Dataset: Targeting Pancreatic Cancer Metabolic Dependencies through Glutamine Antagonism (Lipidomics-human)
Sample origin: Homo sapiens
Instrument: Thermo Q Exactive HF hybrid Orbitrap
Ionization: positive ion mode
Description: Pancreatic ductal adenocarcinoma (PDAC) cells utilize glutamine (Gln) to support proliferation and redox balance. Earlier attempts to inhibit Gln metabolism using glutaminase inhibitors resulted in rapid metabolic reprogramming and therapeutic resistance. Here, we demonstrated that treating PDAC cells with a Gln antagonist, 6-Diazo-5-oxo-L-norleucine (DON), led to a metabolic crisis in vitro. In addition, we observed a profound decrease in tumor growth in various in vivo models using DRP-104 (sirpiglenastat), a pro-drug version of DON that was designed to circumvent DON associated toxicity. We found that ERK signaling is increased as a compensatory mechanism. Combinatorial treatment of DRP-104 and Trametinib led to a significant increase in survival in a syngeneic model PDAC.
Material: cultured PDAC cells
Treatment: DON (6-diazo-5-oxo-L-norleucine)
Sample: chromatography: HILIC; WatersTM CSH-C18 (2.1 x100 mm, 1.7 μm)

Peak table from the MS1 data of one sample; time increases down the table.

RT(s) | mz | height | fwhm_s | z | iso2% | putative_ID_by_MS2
626 | 197.0600 | 3.7e5 | 16 | - | - |
633 | 212.1757 | 1.1e6 | 38 | 1 | - |
633 | 182.1906 | 2.6e5 | 34 | - | - |
639 | 122.0815 | 2.9e5 | 12 | - | - |
640 | 229.0797 | 7.8e5 | 14 | - | - |
640 | 146.0814 | 3.9e5 | 11 | - | - |
643 | 263.0736 | 2.5e5 | 17 | - | - |
644 | 164.0295 | 4.1e5 | 24 | - | - |
646 | 124.9999 | 2.7e5 | 6 | - | - |
646 | 284.0797 | 2.6e5 | 26 | 1 | - |
647 | 120.0896 | 6.0e5 | 16 | 1 | - |
647 | 348.0699 | 3.8e5 | 19 | 1 | - |
647 | 132.1042 | 2.4e5 | 6 | - | - |
649 | 120.0658 | 4.8e7 | 15 | 1 | - |
649 | 102.0555 | 1.0e7 | 15 | 1 | - |
649 | 74.0608 | 8.8e6 | 15 | 1 | - |
649 | 132.0665 | 7.1e5 | 11 | 1 | - |
649 | 84.0451 | 3.2e5 | 13 | - | - |
649 | 208.0615 | 3.2e5 | 9 | 2 | - |
649 | 142.0476 | 2.7e5 | 15 | - | - |
649 | 396.1282 | 2.1e5 | 12 | 1 | - |
649 | 351.0681 | 2.1e5 | 23 | 1 | - |
650 | 258.1102 | 1.2e8 | 12 | 1 | 1 |
650 | 280.0920 | 1.9e7 | 13 | 1 | 1 |
650 | 125.0762 | 4.0e6 | 13 | - | - |
650 | 104.1075 | 3.8e6 | 13 | 1 | - |
650 | 296.0658 | 1.2e6 | 12 | 1 | 7 |
650 | 184.0735 | 8.0e5 | 12 | 1 | - |
650 | 362.0832 | 7.3e5 | 12 | 1 | 3 |
650 | 78.0679 | 6.5e5 | 13 | - | - |
650 | 107.0658 | 6.4e5 | 13 | - | - |
650 | 221.0186 | 4.4e5 | 12 | 1 | - |
650 | 284.1060 | 3.6e5 | 12 | - | - |
650 | 336.0870 | 2.9e5 | 12 | - | - |
650 | 277.0833 | 2.1e5 | 8 | - | - |
652 | 170.1653 | 1.4e6 | 48 | 1 | - |
652 | 258.0335 | 6.7e5 | 7 | 1 | - |
652 | 120.0417 | 5.1e5 | 8 | - | - |
653 | 332.5615 | 3.7e6 | 14 | 1 | - |
653 | 123.0555 | 1.9e6 | 17 | 1 | 2 |
653 | 132.0493 | 1.3e6 | 15 | 1 | - |
653 | 664.1155 | 1.2e6 | 16 | 1 | 6 |
653 | 132.1031 | 5.2e5 | 8 | 3 | - |
653 | 86.0971 | 4.1e5 | 7 | - | - |
653 | 258.1824 | 3.6e5 | 9 | - | - |
653 | 542.0676 | 2.7e5 | 16 | 1 | - |
653 | 250.0508 | 2.6e5 | 52 | 1 | - |
655 | 333.0629 | 5.2e5 | 17 | - | - |
656 | 133.0739 | 1.2e6 | 14 | 1 | - |
657 | 132.0769 | 1.2e8 | 14 | 1 | - |
657 | 136.0619 | 3.0e5 | 23 | - | - |
657 | 149.0235 | 2.9e5 | 19 | 1 | - |
659 | 114.0665 | 7.7e5 | 14 | 1 | - |
660 | 233.0632 | 2.5e5 | 13 | - | - |
661 | 132.1046 | 7.4e5 | 8 | - | - |
661 | 132.1058 | 2.8e5 | 5 | - | - |
663 | 90.0556 | 1.3e7 | 14 | 1 | - |
663 | 129.0662 | 1.2e7 | 14 | 1 | - |
664 | 94.0627 | 2.0e6 | 14 | - | - |
664 | 83.0611 | 1.3e6 | 13 | 1 | - |
668 | 203.0527 | 5.6e6 | 17 | 1 | 1 |
670 | 116.0710 | 6.7e5 | 5 | - | - |
672 | 190.0712 | 2.3e5 | 12 | 1 | - |
673 | 234.0771 | 2.7e6 | 39 | - | - |
673 | 112.1125 | 3.7e5 | 50 | - | - |
674 | 335.0947 | 2.4e6 | 17 | - | - |
679 | 169.0585 | 3.1e6 | 13 | 1 | - |
679 | 151.0480 | 4.5e5 | 11 | 1 | - |
679 | 130.0230 | 4.4e5 | 6 | - | - |
679 | 147.0440 | 4.1e5 | 6 | - | - |
679 | 130.0764 | 3.0e5 | 10 | - | - |
679 | 102.1283 | 3.0e5 | 27 | 1 | - |
679 | 148.0040 | 2.5e5 | 14 | - | - |
680 | 126.0222 | 7.3e6 | 12 | 1 | 4 |
680 | 110.0275 | 8.4e5 | 14 | - | - |
680 | 251.0694 | 3.3e5 | 27 | - | - |
680 | 146.0927 | 2.8e5 | 14 | - | - |
680 | 130.0779 | 2.1e5 | 6 | - | - |
681 | 130.0770 | 4.8e5 | 8 | - | - |
684 | 147.0765 | 4.5e7 | 16 | 1 | - |
684 | 101.0715 | 8.0e5 | 14 | - | - |
686 | 130.0501 | 5.1e7 | 23 | 1 | - |
686 | 171.0765 | 1.2e6 | 21 | - | - | C7H11N2O3+
686 | 179.0486 | 4.1e5 | 24 | - | - |
687 | 331.0758 | 3.5e5 | 22 | - | - |
688 | 148.0283 | 4.8e5 | 8 | - | - |
690 | 308.0909 | 2.6e7 | 24 | 1 | 3 |
690 | 148.0271 | 5.2e5 | 5 | - | - |
690 | 147.1091 | 4.4e5 | 15 | - | - |
690 | 84.0589 | 2.9e5 | 5 | - | - |
690 | 370.0039 | 2.3e5 | 28 | 1 | 68 |
691 | 330.0728 | 5.5e6 | 21 | - | - |
691 | 148.0926 | 8.6e5 | 5 | 1 | - |
691 | 130.0768 | 5.8e5 | 7 | 1 | - |
691 | 346.0465 | 4.6e5 | 18 | 1 | 9 |
693 | 84.0451 | 2.0e7 | 19 | 1 | - |
693 | 102.0555 | 5.6e6 | 15 | 1 | - |
693 | 89.0555 | 9.1e5 | 14 | - | - |
693 | 149.0578 | 2.1e5 | 14 | - | - |
695 | 148.0605 | 9.3e7 | 15 | 1 | 1 |
695 | 154.0743 | 4.2e6 | 14 | - | - |
695 | 136.0638 | 9.3e5 | 12 | - | - |
695 | 170.0425 | 4.1e5 | 14 | - | - |
695 | 130.0760 | 3.4e5 | 6 | - | - |
695 | 333.0600 | 3.1e5 | 14 | 1 | - |
695 | 85.0291 | 2.6e5 | 14 | - | - |
696 | 184.0282 | 1.4e6 | 13 | - | - |
696 | 121.5082 | 2.2e5 | 10 | - | - |
698 | 90.0556 | 3.7e6 | 14 | 1 | - |
698 | 227.0338 | 3.2e5 | 19 | - | - |
698 | 121.4648 | 2.2e5 | 10 | - | - |
698 | 121.5092 | 2.1e5 | 5 | - | - |
699 | 158.0449 | 1.7e6 | 11 | - | - |
699 | 148.0284 | 8.4e5 | 7 | - | - |
700 | 176.0554 | 4.3e6 | 14 | 1 | - |
700 | 184.1171 | 1.0e6 | 9 | 1 | - |
700 | 198.0375 | 4.4e5 | 11 | - | - |
702 | 88.0400 | 7.7e5 | 37 | - | - |
705 | 184.0734 | 1.6e8 | 25 | 1 | 1 |
705 | 262.0506 | 4.0e6 | 25 | 1 | 2 |
705 | 104.0711 | 3.2e6 | 14 | 1 | - |
705 | 206.0554 | 2.3e6 | 22 | 1 | - |
705 | 125.0001 | 8.9e5 | 23 | - | - |
705 | 86.0607 | 8.4e5 | 13 | - | - |
705 | 87.0447 | 8.1e5 | 11 | 1 | - |
705 | 367.1389 | 6.8e5 | 15 | 1 | - |
705 | 118.0865 | 5.8e5 | 13 | - | - |
705 | 185.0707 | 4.3e5 | 20 | - | - |
705 | 98.9847 | 3.8e5 | 24 | - | - |
705 | 222.0291 | 2.2e5 | 24 | - | - |
706 | 162.0763 | 5.2e5 | 13 | 1 | - |
708 | 184.0285 | 1.5e6 | 15 | 1 | - |
708 | 86.0971 | 1.1e6 | 45 | 1 | - |
708 | 156.0414 | 3.1e5 | 10 | - | - |
708 | 95.0610 | 2.6e5 | 15 | - | - |
713 | 134.0450 | 3.3e6 | 25 | 1 | - |
713 | 139.0554 | 6.9e5 | 13 | - | - |
713 | 156.0420 | 3.8e5 | 6 | - | - |
714 | 184.1195 | 9.9e5 | 13 | - | - |
714 | 156.1127 | 3.6e5 | 9 | 1 | - |
715 | 184.0300 | 5.5e5 | 5 | - | - |
718 | 156.0769 | 3.6e7 | 35 | 1 | - |
718 | 76.0401 | 1.0e6 | 14 | - | - |
718 | 184.0276 | 7.5e5 | 8 | - | - |
719 | 165.0881 | 2.1e7 | 34 | - | - |
719 | 110.0717 | 1.1e7 | 35 | - | - |
719 | 203.2232 | 6.5e6 | 162 | - | - | Spermine, C10H26N4 [M+H]+
719 | 118.0795 | 5.0e6 | 34 | - | - |
719 | 216.0632 | 1.2e6 | 12 | 1 | - |
719 | 164.0849 | 7.9e5 | 27 | - | - |
719 | 93.0454 | 3.6e5 | 33 | - | - |
719 | 95.0610 | 3.4e5 | 35 | 1 | - |
719 | 164.0913 | 2.9e5 | 30 | - | - |
719 | 215.2232 | 2.7e5 | 244 | 1 | - |
719 | 157.0741 | 2.5e5 | 37 | - | - |
719 | 238.0452 | 2.4e5 | 12 | - | - |
719 | 89.0686 | 2.2e5 | 27 | - | - |
720 | 118.0615 | 7.4e5 | 10 | - | - |
720 | 178.0588 | 2.7e5 | 23 | - | - |
722 | 129.1389 | 8.1e5 | 160 | 1 | - |
722 | 112.1125 | 4.3e5 | 161 | - | - |
723 | 83.0611 | 7.4e5 | 24 | - | - |
723 | 184.1196 | 5.9e5 | 10 | - | - |
723 | 111.0750 | 4.7e5 | 34 | - | - |
724 | 106.0504 | 6.5e6 | 14 | 1 | - |
726 | 110.0576 | 1.0e6 | 14 | - | - |
727 | 156.0421 | 3.1e5 | 14 | - | - |
728 | 245.1132 | 4.8e5 | 13 | 1 | - |
728 | 97.0290 | 3.8e5 | 6 | 1 | - |
729 | 212.0433 | 1.6e6 | 8 | 1 | - |
729 | 156.1126 | 3.2e5 | 19 | - | - |
732 | 315.0587 | 5.7e6 | 20 | 1 | 1 |
732 | 337.0405 | 1.0e6 | 18 | 1 | - |
732 | 97.0291 | 4.6e5 | 14 | 1 | - |
732 | 176.1032 | 2.1e5 | 10 | - | - |
733 | 184.0294 | 2.3e5 | 10 | 1 | - |
738 | 399.1441 | 4.0e5 | 20 | 1 | - |
764 | 162.9846 | 5.3e5 | 768 | - | - |
767 | 106.0868 | 3.1e5 | 25 | 1 | - |
774 | 335.0738 | 4.6e5 | 13 | 1 | - |
802 | 234.0772 | 1.2e6 | 17 | 1 | 2 |
802 | 223.0749 | 6.5e5 | 19 | 1 | - |
802 | 405.0094 | 5.2e5 | 15 | 1 | 2 |
804 | 203.0529 | 5.1e6 | 17 | 1 | 1 |
805 | 260.0443 | 5.7e5 | 17 | 1 | - |
805 | 244.0793 | 4.0e5 | 14 | 1 | - |
805 | 399.0807 | 2.6e5 | 11 | 1 | - |
806 | 204.2265 | 5.4e5 | 160 | - | - |
809 | 164.9816 | 2.7e5 | 739 | 1 | - |
831 | 305.0980 | 3.7e5 | 11 | 1 | - |
831 | 148.0606 | 2.5e5 | 14 | - | - |
838 | 128.9538 | 3.3e5 | 51 | - | - |
846 | 171.9596 | 2.7e5 | 50 | - | - |
846 | 162.9293 | 2.1e5 | 43 | - | - |
859 | 238.0381 | 2.2e5 | 15 | 1 | 3 |
863 | 242.6421 | 7.7e5 | 18 | 2 | - |
869 | 307.0832 | 1.5e6 | 17 | 2 | - |
869 | 613.1591 | 7.0e5 | 13 | 1 | 4 |
869 | 234.0771 | 3.0e5 | 14 | 1 | 4 |
877 | 74.0972 | 4.2e6 | 24 | 1 | - |
887 | 308.0909 | 1.7e6 | 18 | 1 | 3 |
888 | 104.1266 | 2.8e5 | 8 | 1 | - |
890 | 218.9748 | 5.3e5 | 25 | 1 | 3 |
890 | 260.0011 | 2.4e5 | 26 | 1 | - |
890 | 292.9418 | 2.4e5 | 15 | - | - |
891 | 104.1075 | 2.0e7 | 22 | 1 | - |
894 | 104.1269 | 2.2e5 | 8 | 1 | - |
895 | 104.0882 | 2.3e5 | 13 | 1 | - |
909 | 131.1181 | 5.3e5 | 21 | 1 | - |
911 | 188.1158 | 2.1e5 | 14 | 2 | - |
922 | 197.0599 | 2.8e5 | 261 | - | - |
924 | 265.1118 | 3.1e5 | 32 | 1 | - |
983 | 203.1507 | 4.0e5 | 19 | - | - |
1028 | 189.1599 | 4.1e5 | 18 | 1 | - |
1028 | 322.0768 | 3.8e5 | 13 | 1 | - |
1065 | 116.0710 | 2.2e5 | 28 | 1 | - |
1068 | 139.0181 | 2.1e6 | 768 | 1 | - |
1072 | 100.1127 | 6.0e5 | 48 | - | - |
1107 | 246.1814 | 1.3e6 | 21 | 1 | - | C11H24N3O3+
1119 | 137.0712 | 1.2e6 | 28 | - | - |
1128 | 171.9596 | 3.7e5 | 506 | - | - |
1164 | 147.1129 | 1.7e6 | 22 | 1 | - |
1164 | 130.0865 | 1.2e6 | 22 | 1 | - |
1164 | 137.1036 | 7.1e5 | 22 | - | - |
1165 | 155.1271 | 1.1e6 | 22 | - | - |
1165 | 84.0815 | 6.4e5 | 26 | 1 | - |
1165 | 90.0953 | 4.3e5 | 24 | - | - |
1222 | 97.9919 | 1.9e6 | 771 | - | - |
1226 | 185.1273 | 1.2e7 | 27 | - | - |
1226 | 175.1191 | 6.7e6 | 27 | 1 | - |
1227 | 184.1242 | 5.0e5 | 25 | - | - |
1326 | 188.1759 | 2.6e5 | 227 | - | - |
1358 | 121.9583 | 3.1e5 | 733 | - | - |
1359 | 130.9331 | 3.0e5 | 492 | - | - |
1371 | 157.1701 | 5.9e5 | 124 | - | - |
1398 | 236.8972 | 2.3e5 | 284 | - | - |
1453 | 143.0398 | 4.0e5 | 230 | - | - |
1474 | 96.9579 | 4.0e5 | 186 | - | - |
1476 | 128.9804 | 2.7e5 | 6 | - | - |
1476 | 128.9280 | 2.5e5 | 10 | - | - |
1476 | 137.9840 | 2.1e5 | 320 | - | - |
1477 | 128.9793 | 3.2e5 | 6 | - | - |
1483 | 128.9792 | 7.2e5 | 7 | - | - |
1485 | 128.9806 | 1.2e6 | 9 | - | - |
1488 | 234.0771 | 7.1e5 | 49 | 1 | - |
1489 | 308.8855 | 4.5e5 | 27 | - | - |
1491 | 128.9798 | 1.6e6 | 7 | - | - |
1491 | 486.8637 | 6.2e5 | 18 | - | - |
1491 | 268.8931 | 6.1e5 | 32 | - | - |
1491 | 212.9358 | 2.6e5 | 21 | - | - |
1491 | 654.8282 | 2.5e5 | 16 | - | - |
1492 | 234.9177 | 2.6e7 | 22 | - | - |
1492 | 274.9100 | 2.2e7 | 19 | 1 | 1 |
1492 | 340.8818 | 1.0e7 | 18 | 1 | 1 |
1492 | 380.8742 | 6.0e6 | 18 | 1 | 2 |
1492 | 208.9384 | 3.5e6 | 22 | 1 | - |
1492 | 446.8457 | 3.0e6 | 16 | 1 | 2 |
1492 | 314.9024 | 2.1e6 | 18 | 1 | 2 |
1492 | 402.8819 | 1.6e6 | 18 | 1 | 3 |
1492 | 486.8381 | 1.5e6 | 16 | 1 | 2 |
1492 | 552.8096 | 8.8e5 | 18 | 1 | 3 |
1492 | 420.8662 | 7.3e5 | 15 | 1 | 3 |
1492 | 354.8947 | 6.8e5 | 18 | - | - |
1492 | 508.8459 | 4.7e5 | 16 | 1 | - |
1492 | 570.8461 | 4.1e5 | 18 | 1 | - |
1492 | 592.8019 | 3.8e5 | 16 | - | - |
1492 | 658.7734 | 3.7e5 | 15 | 1 | - |
1492 | 530.8276 | 3.7e5 | 13 | 1 | - |
1492 | 358.8920 | 2.5e5 | 15 | - | - |
1492 | 636.7914 | 2.3e5 | 15 | - | - |
1493 | 128.9536 | 1.3e8 | 24 | 1 | 1 |
1493 | 424.8636 | 1.3e6 | 18 | 1 | - |
1493 | 464.8821 | 5.4e5 | 16 | - | - |
1493 | 374.8570 | 3.5e5 | 26 | 1 | - |
1493 | 592.8273 | 2.9e5 | 16 | 1 | - |
1493 | 526.8823 | 2.2e5 | 16 | - | - |
1494 | 168.9460 | 1.1e7 | 23 | 1 | 1 |
1494 | 318.8998 | 2.6e6 | 19 | - | - |
1494 | 296.9179 | 1.1e6 | 19 | - | - |
1494 | 252.9281 | 6.3e5 | 19 | - | - |
1494 | 380.8996 | 3.7e5 | 19 | - | - |
1494 | 548.8640 | 3.1e5 | 16 | 1 | - |
1494 | 632.8462 | 2.7e5 | 18 | 1 | - |
1494 | 236.9218 | 2.6e5 | 19 | - | - |
1496 | 235.9210 | 4.2e5 | 21 | - | - |
1497 | 234.9834 | 2.2e5 | 6 | - | - |
1498 | 128.9274 | 1.5e6 | 13 | - | - |
1498 | 202.9215 | 1.2e6 | 40 | - | - |
1498 | 212.0327 | 5.7e5 | 39 | - | - |
1499 | 128.9798 | 1.4e6 | 5 | - | - |
1499 | 128.9283 | 6.7e5 | 5 | - | - |
1503 | 128.9800 | 1.0e6 | 11 | - | - |
1503 | 128.9263 | 5.0e5 | 8 | - | - |
1505 | 166.9750 | 2.4e5 | 42 | - | - |
1507 | 162.9291 | 6.9e5 | 51 | - | - |
1507 | 136.9499 | 3.6e5 | 50 | - | - |
1509 | 128.9281 | 2.3e5 | 4 | - | - |
1533 | 144.9277 | 1.1e6 | 20 | 1 | 5 |
1534 | 218.8957 | 2.1e5 | 14 | - | - |
1547 | 78.9564 | 2.8e5 | 39 | - | - |
1548 | 160.9015 | 2.0e6 | 37 | - | - |
1548 | 162.8996 | 2.7e5 | 33 | - | - |
1551 | 250.0511 | 1.1e6 | 46 | 1 | 4 |
1551 | 96.9283 | 4.1e5 | 21 | - | - |
1553 | 176.8754 | 3.9e6 | 23 | 1 | 22 |
1553 | 94.9302 | 2.6e6 | 24 | - | - |
1553 | 194.8771 | 3.2e5 | 30 | - | - |
1553 | 243.9807 | 2.9e5 | 28 | - | - |
